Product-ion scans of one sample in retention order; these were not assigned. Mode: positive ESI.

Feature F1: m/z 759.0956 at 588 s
135.0810 74
184.0742 51
209.1176 55
391.0422 999
392.0459 191
436.1729 281
437.1754 64

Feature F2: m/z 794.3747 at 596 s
133.0653 85
135.0809 999
136.0845 91
147.0807 32
173.0964 420
174.0998 38
191.0554 89
191.1069 83
209.1176 764
210.1208 99
307.1175 41
325.1289 87
325.1802 263
326.1837 58
457.2380 75
493.2584 168
494.2619 61

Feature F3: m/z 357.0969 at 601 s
81.0690 31
101.0586 68
105.0686 158
106.0718 68
151.0370 318
179.0341 41
259.0938 38
287.0890 134
311.0925 33
313.1069 71
324.0631 93
339.0865 999
340.0899 260
355.2633 134
357.0966 31

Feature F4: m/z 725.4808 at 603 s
72.0818 72
86.0973 306
173.0963 52
181.1339 240
185.1652 142
209.1288 999
210.1324 95
213.1598 143
215.1396 77
287.0883 43
294.2182 103
296.1962 75
310.1768 44
314.2067 44
322.2126 871
323.2162 157
359.1472 126
391.0418 56
393.2859 149
421.2810 184
422.2816 50
436.1718 54

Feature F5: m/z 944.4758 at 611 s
332.1111 35
352.1519 37
355.2625 45
411.2503 118
471.2719 999
472.2751 297
494.1783 105
495.1815 55
496.1936 309
497.1977 83

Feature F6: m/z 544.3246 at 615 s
115.0758 46
130.0864 34
319.2423 43
337.2528 99
338.2565 33
429.3002 72
430.3034 58
443.1873 30
452.2768 34
466.3323 52
470.2878 936
471.2911 284
472.2949 38
544.3220 999

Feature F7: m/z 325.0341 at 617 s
81.0689 47
86.0953 55
95.0845 51
105.0685 112
121.0631 114
132.1005 46
137.1308 84
151.1119 35
155.1431 99
226.1801 39
241.0495 253
242.0526 36
297.0396 999
298.0430 162
299.0547 57
325.0351 279

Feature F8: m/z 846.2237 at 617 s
101.0604 35
213.1277 35
297.0395 999
298.0429 158
299.0553 80
315.0500 51
325.0344 261
326.0379 46
343.0451 52
369.0967 99
397.0918 672
398.0951 145

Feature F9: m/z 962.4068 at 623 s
267.1349 38
332.1107 216
335.1252 30
418.1631 74
436.1735 42
453.2253 139
478.1829 34
489.2014 599
490.2054 143
491.1992 101
496.1940 999
497.1971 249

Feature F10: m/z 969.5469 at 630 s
453.2248 185
454.2289 47
489.2015 924
489.3184 41
490.2050 271
491.1995 189
496.1942 345
497.1967 88
503.3344 999
504.3374 261
616.1786 36

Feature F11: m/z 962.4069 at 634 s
332.1106 149
453.2261 66
489.2016 282
490.2050 74
491.1994 56
496.1941 999
497.1976 259

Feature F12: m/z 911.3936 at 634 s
274.1052 58
438.1887 999
439.1922 273
496.1937 175
497.1980 52

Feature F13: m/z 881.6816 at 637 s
173.0958 35
265.2524 67
282.2792 443
283.2830 74
300.2899 272
301.2938 61
324.2890 48
342.2998 212
343.3009 41
360.3108 999
361.3141 242
438.1881 35
544.3578 41

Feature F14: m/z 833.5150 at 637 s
60.0455 999
74.0609 37
86.0608 92
264.2684 36
265.2522 74
282.2794 418
283.2840 75
300.2900 195
312.1335 56
324.2906 34
342.3002 84
360.3107 380
361.3150 66

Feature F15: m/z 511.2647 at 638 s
73.0658 48
135.0810 999
136.0842 105
173.0963 38
177.0913 57
209.1172 66
227.0834 158
254.1024 203
266.1294 33
355.2635 43
361.1647 227
362.1673 48
433.2219 66

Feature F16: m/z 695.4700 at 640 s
72.0818 39
86.0972 261
181.1338 239
185.1653 99
209.1289 832
210.1327 93
213.1600 144
280.1651 44
284.1975 35
294.2179 83
322.2127 999
323.2159 216
326.2432 34
393.2867 251
394.2908 64
421.2807 564
422.2841 141
534.3649 63

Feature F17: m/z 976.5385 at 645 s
332.1105 95
427.3209 88
445.3308 74
496.1942 438
497.1976 127
503.3343 999
504.3376 305

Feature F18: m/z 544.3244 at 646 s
101.0604 48
213.1283 33
413.2662 52
484.3033 999
485.3067 312
486.3097 40
544.3167 518

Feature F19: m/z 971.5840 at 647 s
213.1277 77
232.0968 104
318.1484 78
319.2429 96
332.1110 100
336.1611 64
337.2527 300
338.2569 69
355.2632 337
356.2665 90
364.1547 92
427.3207 999
428.3241 306
445.3312 598
446.3350 183
463.3424 100
489.2006 75
491.1978 62
496.1941 294
497.1976 264
498.1967 66
503.3341 70

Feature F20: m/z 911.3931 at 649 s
135.0810 34
274.1049 124
332.1104 39
438.1888 999
439.1920 269
496.1940 212
497.1981 61
503.3349 35

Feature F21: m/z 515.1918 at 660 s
59.0502 38
73.0658 34
117.0550 48
151.0392 999
152.0425 85
173.0964 78
233.0446 49
249.0757 81
311.0916 129
339.0862 55
355.2633 198
356.2666 72
515.1893 40

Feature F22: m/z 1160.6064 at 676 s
119.0734 30
134.0970 999
135.1004 78
216.1387 100
234.1490 33
244.1333 83
262.1440 165
395.2333 121

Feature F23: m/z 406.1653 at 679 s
263.1067 999
264.1101 205
346.1451 41
355.2634 105

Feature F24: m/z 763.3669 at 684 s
86.0972 19
135.0809 16
184.0738 487
185.0773 36
763.3660 999

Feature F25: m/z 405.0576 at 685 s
101.0604 67
105.0703 48
115.0757 32
255.1381 51
263.1067 999
264.1107 78
265.0340 65
283.1334 41
289.0707 39
315.0872 38
318.1489 36
333.0977 58
346.1439 40
405.0580 779

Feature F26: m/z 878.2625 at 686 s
135.0809 60
173.0963 43
209.1174 50
239.0914 37
252.0472 30
267.1356 76
332.1110 157
333.1140 32
335.1256 147
336.1270 30
342.0951 44
352.1528 52
405.0586 86
418.1613 53
436.1731 53
468.2005 36
478.1848 44
496.1942 999
497.1974 254
498.1995 30

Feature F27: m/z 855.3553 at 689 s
383.0760 39
405.0580 999
406.0612 218
413.2660 412
414.2694 115
473.2874 783
474.2908 239

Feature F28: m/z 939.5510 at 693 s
213.1272 30
263.1068 31
265.1221 41
318.1490 36
346.1430 40
355.2633 184
429.2308 144
430.2367 39
447.2418 657
448.2459 176
465.2524 583
466.2559 123
489.2556 999
490.2595 278
491.2607 58
507.2624 134
508.2650 40
556.2429 62
558.3774 85

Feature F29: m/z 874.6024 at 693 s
337.2494 46
355.2633 999
356.2666 235
357.2698 31
369.3153 34
373.2738 150
374.2753 32
405.0580 47
415.2845 70
468.3326 43
491.1980 49

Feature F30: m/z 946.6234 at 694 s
337.2524 77
355.2633 999
356.2664 247
373.2739 119
374.2764 30
415.2845 54
435.2489 78
443.2782 45
459.2497 42
473.2848 42
496.1936 124

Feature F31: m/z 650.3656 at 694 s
115.0737 32
135.0788 31
173.0967 39
590.3450 999
591.3484 420
592.3510 46
650.3665 392

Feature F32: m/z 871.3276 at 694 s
135.0809 147
209.1175 52
339.2909 119
355.2639 855
356.2664 185
357.2791 61
383.0732 116
398.2391 210
405.0595 523
421.0311 56
429.2330 61
447.2425 566
448.2475 126
465.2538 399
466.2574 117
489.1996 999
489.2611 841
490.2028 307
490.2674 218
491.1982 244
491.2648 55
811.2924 165

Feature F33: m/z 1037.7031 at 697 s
105.0706 180
180.1022 220
227.1433 31
262.1435 48
319.2424 109
337.2528 433
338.2558 108
355.2630 58
394.2757 48
516.3475 999
517.3510 365
518.3516 36
534.3582 156
535.3595 57
592.3602 39

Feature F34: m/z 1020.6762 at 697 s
105.0705 618
106.0738 39
180.1023 469
181.1057 72
199.1480 41
209.1332 87
213.1636 65
227.1421 73
227.1795 63
241.1946 44
262.1437 101
268.2993 55
319.2429 266
320.2452 81
337.2527 881
338.2560 227
383.0760 51
394.2736 61
516.3475 999
517.3511 356
534.3563 48

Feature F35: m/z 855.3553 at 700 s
268.2999 73
286.3113 66
383.0761 41
405.0581 999
406.0614 208
413.2662 388
414.2694 117
473.2875 726
474.2909 196

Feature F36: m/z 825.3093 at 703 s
383.0756 43
405.0579 999
406.0615 187
443.2407 102

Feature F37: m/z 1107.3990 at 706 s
383.0757 114
405.0578 90
725.3293 999
726.3326 494
727.3350 63

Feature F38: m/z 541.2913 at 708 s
134.0969 999
135.1002 96
173.0963 37
227.0831 30
234.1488 125
262.1438 109
454.2919 45
483.3087 31

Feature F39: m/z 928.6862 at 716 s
76.0402 99
146.1177 399
147.1209 33
209.1326 59
213.1638 74
227.1434 64
227.1793 56
228.1611 83
229.1605 33
319.2422 231
320.2465 54
337.2527 790
338.2557 195
355.2630 31
394.2740 53
412.2856 35
476.2738 52
482.3628 999
483.3659 366
500.3733 76
536.2950 108
537.2989 32

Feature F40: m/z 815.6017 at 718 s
184.0737 171
213.1641 38
227.1435 42
259.1691 36
319.2422 72
337.2525 129
338.2564 37
357.2791 34
369.2787 999
370.2821 272
387.2891 141
388.2930 44

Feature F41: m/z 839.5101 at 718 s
405.0580 36
408.1750 69
409.1780 61
410.1911 202
411.1975 925
412.2013 256
413.1993 80
424.1675 30
426.1852 69
427.1917 63
428.2016 237
429.2077 999
430.2116 257
431.2100 77
445.2922 840
446.2155 43
446.2955 391
447.2168 127
447.2969 75
821.5010 47
839.5117 67

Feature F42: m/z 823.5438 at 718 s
135.0814 53
405.0578 69
413.2372 38
429.1523 35
431.2517 879
432.2560 223
433.2534 31
449.2572 999
450.2612 278
467.2681 203
468.2705 56
823.5414 243

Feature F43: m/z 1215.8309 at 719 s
431.2473 186
432.2508 36
449.2572 460
450.2610 95
467.2681 96
823.5388 999
824.5422 545
825.5446 72

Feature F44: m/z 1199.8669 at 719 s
134.0969 148
415.2818 999
416.2851 273
417.2875 31
427.0402 32
433.2908 42
755.5160 31
807.5591 35

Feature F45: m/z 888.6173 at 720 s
337.2525 61
355.2632 999
356.2666 245
373.2738 114
374.2777 33
443.2789 168
444.2829 61

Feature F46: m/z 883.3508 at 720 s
96.9225 41
339.2681 30
357.2785 57
405.0578 999
406.0614 215
413.2659 452
414.2679 77
414.3053 47

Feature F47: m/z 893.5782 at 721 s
107.9674 255
413.2661 999
414.2695 257
415.2803 92
416.2848 31
431.2766 64
500.2575 83
501.2777 74

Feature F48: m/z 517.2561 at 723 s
76.0402 34
105.0706 46
146.1177 63
319.2418 50
337.2527 100
356.2672 39
413.2682 35
429.2408 40
431.2462 60
449.2571 156
454.2931 117
455.2960 999
456.2988 359
457.3010 45
482.3616 32
515.3174 883

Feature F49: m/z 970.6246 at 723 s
76.0402 46
158.0814 37
215.1798 40
321.2579 99
339.2663 213
340.2710 49
355.2634 54
414.3004 999
415.3037 308

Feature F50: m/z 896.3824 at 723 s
405.0572 49
413.2657 137
414.2693 131
415.2722 34
454.2925 594
455.2961 182
514.3140 999
515.3171 332
516.3187 39

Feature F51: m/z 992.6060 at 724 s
454.2927 253
455.2965 57
514.3141 999
515.3176 301
516.3210 31

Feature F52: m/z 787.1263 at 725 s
357.2788 122
358.2823 39
405.0580 999
406.0613 227

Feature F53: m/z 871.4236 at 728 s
133.0656 8
135.0811 55
173.0970 12
184.0745 15
227.0857 11
245.1536 10
325.1832 11
339.2913 36
355.2634 193
356.2673 50
373.2794 9
383.0760 15
390.0658 13
398.2395 10
405.0587 67
406.0652 11
489.2056 13
505.2200 15
755.3785 10
759.5425 11
869.3998 16
871.4235 999

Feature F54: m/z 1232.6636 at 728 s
119.0732 42
134.0970 999
135.1003 68
216.1388 69
234.1481 39
244.1331 84
262.1440 142
395.2330 123
396.2350 39
405.0559 49

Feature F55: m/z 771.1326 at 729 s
389.0629 559
390.0666 122
405.0580 999
406.0614 222

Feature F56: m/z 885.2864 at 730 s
405.0580 999
406.0611 220
467.2406 177
468.2436 46
503.2169 758
504.2211 225
505.2150 156

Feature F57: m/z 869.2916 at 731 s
135.0809 42
389.0630 639
390.0674 124
467.2409 224
468.2435 58
503.2169 999
504.2207 296
505.2152 186

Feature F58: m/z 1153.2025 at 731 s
389.0631 245
390.0673 54
405.0581 999
406.0614 198

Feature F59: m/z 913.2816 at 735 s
121.0653 44
135.0812 36
405.0581 999
406.0616 191
410.2061 40
495.2361 187
496.2362 46
531.2123 847
532.2147 260
533.2102 147

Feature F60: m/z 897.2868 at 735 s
135.0806 41
389.0633 599
390.0659 105
405.0581 228
406.0601 42
412.2835 31
495.2351 271
496.2398 73
514.3173 50
531.2123 999
532.2158 281
533.2112 230

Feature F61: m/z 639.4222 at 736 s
73.0658 62
115.0758 999
116.0791 50
319.2425 55
337.2530 156
338.2564 44
394.2751 63
466.3320 46
526.3521 115
527.3553 55

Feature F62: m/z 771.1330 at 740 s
389.0631 540
390.0667 116
405.0580 999
406.0615 221
631.5655 43

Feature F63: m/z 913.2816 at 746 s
405.0580 999
406.0609 185
495.2356 230
496.2369 47
531.2126 802
531.3265 70
532.2163 261
533.2094 144
825.3754 34
826.3807 31

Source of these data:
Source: Fusarium fujikuroi
Acquired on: Q Exactive
Sample: treatment: conditioned medium of R. solanacearum GMI1000 (ralsolamycin producer); material: culture extract; medium: low-nitrogen ICI medium (6 mM NH4NO3)
Project: Fusarium
Keywords: Co-Culture 10% ICI 100% ICI
